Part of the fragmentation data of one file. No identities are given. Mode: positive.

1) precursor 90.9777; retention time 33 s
m/z       height
===================
51.758    0.667
52.244    0.680
52.309    0.669
52.503    0.565
53.353    0.665
55.048    0.670
55.600    0.720
56.941    1.000
58.491    0.607
60.741    0.771
71.170    0.712
71.432    0.771
79.298    0.738

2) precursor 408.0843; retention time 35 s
m/z       height
===================
169.986   0.117
170.057   0.048
261.088   0.434
283.070   1.000
284.073   0.041

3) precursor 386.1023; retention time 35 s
m/z       height
===================
131.118   0.048
206.055   0.033
239.106   1.000
240.109   0.050
261.087   0.404

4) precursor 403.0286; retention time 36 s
m/z       height
===================
283.070   1.000
284.072   0.036
403.029   0.034

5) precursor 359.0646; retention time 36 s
m/z       height
===================
261.088   1.000
262.090   0.031
299.043   0.031

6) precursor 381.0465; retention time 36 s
m/z       height
===================
164.930   0.466
261.088   0.234
283.069   1.000
284.071   0.045

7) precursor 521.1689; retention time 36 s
m/z       height
===================
261.087   0.069
283.069   1.000
284.072   0.046

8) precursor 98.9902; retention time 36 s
m/z       height
===================
80.973    1.000

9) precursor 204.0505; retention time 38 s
m/z       height
===================
80.948    0.074
86.096    0.128
146.982   1.000
188.922   0.032

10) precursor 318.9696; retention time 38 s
m/z       height
===================
80.948    0.629
138.907   0.258
164.930   0.244
173.030   0.047
186.911   0.037
199.989   0.033
203.052   1.000
204.058   0.032
244.871   0.033

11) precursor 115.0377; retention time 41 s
m/z       height
===================
70.065    1.000

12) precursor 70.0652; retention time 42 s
m/z       height
===================
68.049    0.015
70.065    1.000

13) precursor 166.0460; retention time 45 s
m/z       height
===================
84.960    1.000
102.970   0.188
111.023   0.042
120.981   0.057
125.002   0.037
139.017   0.063
148.975   0.121

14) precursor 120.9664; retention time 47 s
m/z       height
===================
84.960    1.000
102.971   0.052

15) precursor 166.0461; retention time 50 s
m/z       height
===================
84.960    1.000
102.970   0.185
111.023   0.039
120.981   0.052
139.018   0.056
148.976   0.123

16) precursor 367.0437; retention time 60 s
m/z       height
===================
136.062   1.000
136.931   0.113
137.064   0.051
154.941   0.086
250.964   0.043
271.985   0.140
289.996   0.048
348.069   0.183

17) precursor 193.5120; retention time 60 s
m/z       height
===================
58.065    0.033
84.960    0.085
98.096    0.080
99.100    0.122
100.991   0.047
116.107   0.036
117.110   0.076
132.971   0.037
135.044   0.165
146.996   0.053
157.141   0.212
161.012   0.030
164.980   0.046
165.007   0.120
174.992   0.042
175.152   1.000
176.153   0.066
178.954   0.037
183.017   0.040

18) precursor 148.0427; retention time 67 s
m/z       height
===================
84.044    0.040
84.960    1.000
97.007    0.047
102.970   0.197
106.992   0.057
111.023   0.189
120.981   0.050
121.008   0.032
121.027   0.118
125.002   0.127
139.019   0.059
148.039   0.349

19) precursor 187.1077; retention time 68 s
m/z       height
===================
80.945    0.247
98.956    0.081
116.071   0.035
116.966   0.326
130.982   0.138
131.953   0.123
144.012   0.038
144.961   0.099
144.997   0.338
146.976   0.047
154.941   0.037
154.982   0.168
159.013   0.030
159.984   0.183
172.954   0.058
172.992   1.000
173.993   0.065
187.105   0.101

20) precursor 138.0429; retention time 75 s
m/z       height
===================
84.960    1.000
95.044    0.366
102.970   0.233
111.038   0.651
120.038   0.721

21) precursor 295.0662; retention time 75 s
m/z       height
===================
159.028   1.000

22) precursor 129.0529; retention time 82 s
m/z       height
===================
84.044    1.000
84.960    0.031

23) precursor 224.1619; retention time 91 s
m/z       height
===================
144.997   0.005
175.953   0.006
193.964   0.024
194.962   0.017
205.965   0.009
206.959   0.009
209.959   0.007
210.954   0.010
224.162   1.000

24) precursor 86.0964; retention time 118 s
m/z       height
===================
69.070    0.080
86.096    1.000

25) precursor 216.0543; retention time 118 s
m/z       height
===================
56.965    0.152
84.959    1.000
157.025   0.342
170.913   0.375
180.947   0.236
184.971   0.283
188.924   0.863
189.044   0.313
197.918   0.355
198.917   0.322
198.954   0.399
198.990   0.358
206.070   0.456
216.054   0.469

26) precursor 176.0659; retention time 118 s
m/z       height
===================
84.960    0.790
88.952    0.063
98.987    0.157
102.970   0.206
116.947   0.066
116.998   0.085
118.955   0.148
120.079   0.056
129.983   0.042
131.001   0.102
134.957   0.062
135.008   0.066
144.039   0.042
144.993   0.077
147.958   0.093
149.010   0.217
158.970   0.072
159.016   0.065
161.976   0.080
163.003   0.167
167.023   0.061
176.065   1.000

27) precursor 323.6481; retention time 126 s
m/z       height
===================
83.059    0.326
84.044    0.652
112.087   0.268
129.066   0.562
183.109   0.329
218.870   0.601
255.096   0.298
259.102   0.521
262.807   0.270
296.128   0.343
301.123   0.437
305.133   0.963
306.109   0.420
307.174   1.000
308.892   0.660
309.896   0.552
314.142   0.844
315.122   0.950

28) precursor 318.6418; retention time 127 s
m/z       height
===================
84.045    1.000
104.052   0.319
130.049   0.666
227.114   0.711
244.142   0.700
272.877   0.315

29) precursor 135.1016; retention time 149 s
m/z       height
===================
77.419    0.034
84.960    1.000
102.970   0.058
133.221   0.039

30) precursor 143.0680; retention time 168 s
m/z       height
===================
84.960    0.839
86.074    0.428
88.953    0.425
98.060    0.596
98.959    0.606
113.984   0.415
125.024   0.607
128.987   1.000
129.987   0.714
